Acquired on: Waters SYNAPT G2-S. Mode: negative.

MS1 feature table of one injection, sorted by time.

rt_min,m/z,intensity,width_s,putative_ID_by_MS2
0.76,179.056,8.5e4,20,C6H11O6-
0.76,165.040,1.9e4,20,
0.76,124.991,5.7e3,17,
0.76,101.024,2.0e3,12,
0.84,173.009,4.8e4,25,
0.84,129.019,2.3e4,32,
0.84,124.007,6.2e3,17,
0.84,261.026,2.4e3,13,
0.84,115.004,2.2e3,13,
0.90,216.909,4.3e4,17,
0.90,204.981,1.2e4,12,
0.90,336.858,8.8e3,17,
0.90,456.808,5.2e3,17,
0.90,205.035,5.1e3,20,
0.90,358.840,4.9e3,17,
0.90,125.024,4.3e3,17,
0.90,194.927,3.4e3,17,
0.90,194.961,3.3e3,12,
0.90,478.790,3.1e3,17,
0.90,218.905,3.1e3,17,
0.98,191.020,4.9e5,25,
0.98,310.968,2.7e4,20,
0.98,430.918,6.7e3,15,
0.98,452.899,4.3e3,15,
0.98,348.924,3.7e3,20,
0.98,354.932,2.7e3,20,
0.98,468.873,2.4e3,15,
0.98,446.890,1.9e3,15,
1.04,405.027,5.1e4,16,
1.04,427.009,1.7e4,16,
1.04,332.950,1.7e4,20,
1.04,442.982,5.9e3,20,
1.04,524.976,5.6e3,16,
1.04,448.991,5.6e3,16,
1.04,435.957,5.0e3,16,
1.04,421.000,3.5e3,16,
1.04,546.959,3.1e3,16,
1.04,562.932,2.2e3,16,
1.04,457.938,2.0e3,16,
1.04,363.879,1.9e3,16,
1.04,268.997,1.8e3,16,
1.10,387.017,5.7e3,15,
1.18,222.991,2.4e4,16,
1.18,204.981,1.2e4,16,C6H5O6S-
1.18,240.051,7.0e3,13,
1.18,128.035,6.5e3,16,
1.18,342.043,6.5e3,13,
1.18,302.051,6.3e3,13,
1.18,383.119,5.9e3,13,
1.18,249.007,3.5e3,16,
1.18,188.056,2.4e3,25,
1.18,320.062,2.2e3,13,
1.18,220.976,2.1e3,16,
1.24,227.997,3.1e4,20,C8H6NO5S-
1.24,221.066,1.8e4,12,
1.24,189.040,1.4e4,16,
1.24,214.018,1.0e4,12,
1.24,180.066,5.2e3,12,
1.24,117.019,3.3e3,16,
1.24,190.965,3.3e3,16,
1.24,285.060,1.8e3,13,
1.32,260.023,7.8e4,13,
1.32,282.005,2.4e4,13,
1.32,192.981,2.0e4,16,
1.32,225.063,1.2e4,16,
1.32,147.030,1.0e4,16,
1.32,263.022,9.6e3,21,
1.32,197.068,9.4e3,16,
1.32,289.056,2.0e3,20,
1.37,188.002,1.9e4,16,
1.37,188.986,5.5e3,16,
1.37,258.044,3.0e3,16,
1.37,297.979,2.7e3,13,
1.45,232.029,2.0e4,20,
1.45,161.046,4.3e3,15,
1.45,216.034,2.7e3,15,
1.45,152.072,2.2e3,15,
1.51,324.074,9.7e3,16,
1.51,365.136,4.0e3,23,
1.51,267.097,2.0e3,15,
1.51,103.040,1.7e3,28,
1.57,182.046,2.2e4,20,
1.57,138.057,1.5e4,15,
1.57,204.982,1.4e4,20,C6H5O6S-
1.57,180.053,1.1e4,15,
1.57,144.067,4.5e3,15,
1.57,163.062,3.6e3,15,
1.57,176.981,2.6e3,23,
1.57,245.115,1.7e3,20,
1.65,319.067,1.2e4,16,
1.65,230.050,4.6e3,12,
1.65,142.051,4.4e3,33,
1.65,365.049,4.3e3,25,
1.65,234.992,2.8e3,25,
1.65,329.087,2.8e3,25,
1.65,341.048,2.4e3,20,
1.65,173.093,1.6e3,20,
1.70,383.119,4.6e4,13,
1.70,138.032,6.8e3,21,
1.70,298.042,3.4e3,16,
